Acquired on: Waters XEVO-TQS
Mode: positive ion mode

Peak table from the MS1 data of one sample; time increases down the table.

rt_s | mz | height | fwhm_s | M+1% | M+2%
1030 | 314.917 | 6.8e6 | 57 | - | -
1030 | 330.598 | 6.8e6 | 38 | - | -
1030 | 401.836 | 6.7e6 | 35 | - | -
1030 | 337.255 | 6.6e6 | 79 | - | -
1030 | 181.787 | 6.5e6 | 76 | - | -
1030 | 374.954 | 6.5e6 | 41 | - | -
1030 | 385.899 | 6.5e6 | 47 | - | -
1030 | 314.789 | 6.5e6 | 66 | - | -
1030 | 230.814 | 6.2e6 | 22 | - | -
1030 | 314.661 | 6.2e6 | 35 | - | -
1030 | 182.235 | 6.1e6 | 180 | - | -
1030 | 402.092 | 6.0e6 | 44 | - | -
1030 | 265.057 | 6.0e6 | 70 | - | -
1030 | 330.662 | 5.9e6 | 51 | - | -
1030 | 301.860 | 5.8e6 | 32 | - | -
1030 | 434.735 | 5.7e6 | 35 | - | -
1030 | 346.408 | 5.7e6 | 38 | - | -
1030 | 386.155 | 5.7e6 | 54 | - | -
1030 | 337.319 | 5.7e6 | 63 | - | -
1030 | 315.237 | 5.7e6 | 35 | - | -
1030 | 346.728 | 5.7e6 | 63 | - | -
1030 | 401.580 | 5.6e6 | 22 | - | -
1030 | 825.550 | 5.6e6 | 16 | - | -
1030 | 290.083 | 5.5e6 | 82 | - | -
1030 | 811.021 | 5.5e6 | 16 | - | -
1030 | 346.472 | 5.5e6 | 44 | - | -
1030 | 314.085 | 5.4e6 | 146 | - | -
1030 | 230.942 | 5.4e6 | 22 | - | -
1030 | 408.045 | 5.4e6 | 41 | - | -
1030 | 434.607 | 5.4e6 | 19 | - | -
1030 | 824.910 | 5.4e6 | 16 | - | -
1030 | 407.789 | 5.3e6 | 28 | - | -
1030 | 435.055 | 5.3e6 | 54 | - | -
1030 | 261.217 | 5.2e6 | 22 | - | -
1030 | 435.119 | 5.2e6 | 54 | - | -
1030 | 287.075 | 4.9e6 | 41 | - | -
1030 | 402.220 | 4.8e6 | 35 | - | -
1030 | 58.961 | 4.7e6 | 47 | - | -
1030 | 261.153 | 4.6e6 | 38 | - | -
1030 | 346.600 | 4.6e6 | 41 | - | -
1033 | 363.817 | 8.3e6 | 82 | - | -
1033 | 824.654 | 7.7e6 | 28 | - | -
1033 | 331.047 | 7.5e6 | 95 | - | -
1033 | 401.964 | 7.4e6 | 73 | - | -
1033 | 824.718 | 7.3e6 | 22 | - | -
1033 | 336.679 | 7.3e6 | 85 | - | -
1033 | 330.854 | 7.2e6 | 92 | - | -
1033 | 336.551 | 7.2e6 | 57 | - | -
1033 | 275.362 | 7.1e6 | 98 | - | -
1033 | 825.294 | 7.0e6 | 19 | - | -
1033 | 286.947 | 6.8e6 | 28 | - | -
1033 | 120.086 | 6.4e6 | 63 | - | -
1033 | 331.110 | 6.3e6 | 79 | - | -
1033 | 825.102 | 6.3e6 | 13 | - | -
1033 | 823.950 | 6.3e6 | 19 | - | -
1033 | 265.121 | 6.2e6 | 32 | - | -
1033 | 407.981 | 6.1e6 | 35 | - | -
1033 | 287.139 | 6.0e6 | 22 | - | -
1033 | 264.993 | 6.0e6 | 32 | - | -
1033 | 401.772 | 5.9e6 | 66 | - | -
1033 | 120.150 | 5.8e6 | 85 | - | -
1033 | 434.991 | 5.7e6 | 47 | - | -
1033 | 120.022 | 5.4e6 | 130 | - | -
1033 | 331.174 | 5.3e6 | 76 | - | -
1033 | 338.087 | 5.1e6 | 25 | - | -
1033 | 287.971 | 5.0e6 | 44 | - | -
1033 | 277.794 | 4.9e6 | 41 | - | -
1033 | 288.675 | 4.9e6 | 25 | - | -
1036 | 184.987 | 7.7e6 | 111 | - | -
1036 | 434.863 | 6.9e6 | 35 | - | -
1036 | 265.185 | 6.8e6 | 38 | - | -
1036 | 181.723 | 6.8e6 | 73 | - | -
1036 | 182.171 | 6.5e6 | 199 | - | -
1036 | 314.725 | 6.4e6 | 38 | - | -
1036 | 290.147 | 6.4e6 | 57 | - | -
1036 | 181.659 | 6.3e6 | 111 | - | -
1036 | 346.984 | 6.2e6 | 85 | - | -
1036 | 265.249 | 6.1e6 | 35 | - | -
1036 | 401.900 | 6.1e6 | 57 | - | -
1036 | 349.864 | 5.9e6 | 38 | - | -
1036 | 346.792 | 5.7e6 | 85 | - | -
1036 | 289.955 | 5.6e6 | 76 | - | -
1036 | 288.931 | 5.5e6 | 51 | - | -
1036 | 262.817 | 5.2e6 | 41 | - | -
1036 | 349.800 | 5.0e6 | 66 | - | -
1036 | 313.957 | 5.0e6 | 123 | - | -
1036 | 271.714 | 4.9e6 | 22 | - | -
1036 | 260.705 | 4.4e6 | 22 | - | -
1039 | 364.009 | 8.1e6 | 76 | - | -
1039 | 182.107 | 8.0e6 | 89 | - | -
1039 | 363.625 | 7.9e6 | 70 | - | -
1039 | 363.753 | 7.6e6 | 82 | - | -
1039 | 182.043 | 7.5e6 | 104 | - | -
1039 | 364.265 | 6.7e6 | 85 | - | -
1039 | 185.115 | 6.2e6 | 127 | - | -
1039 | 401.644 | 5.8e6 | 38 | - | -
1039 | 295.012 | 5.6e6 | 183 | - | -
1039 | 184.731 | 5.6e6 | 38 | - | -
1039 | 278.050 | 5.2e6 | 44 | - | -
1039 | 275.874 | 5.0e6 | 35 | - | -
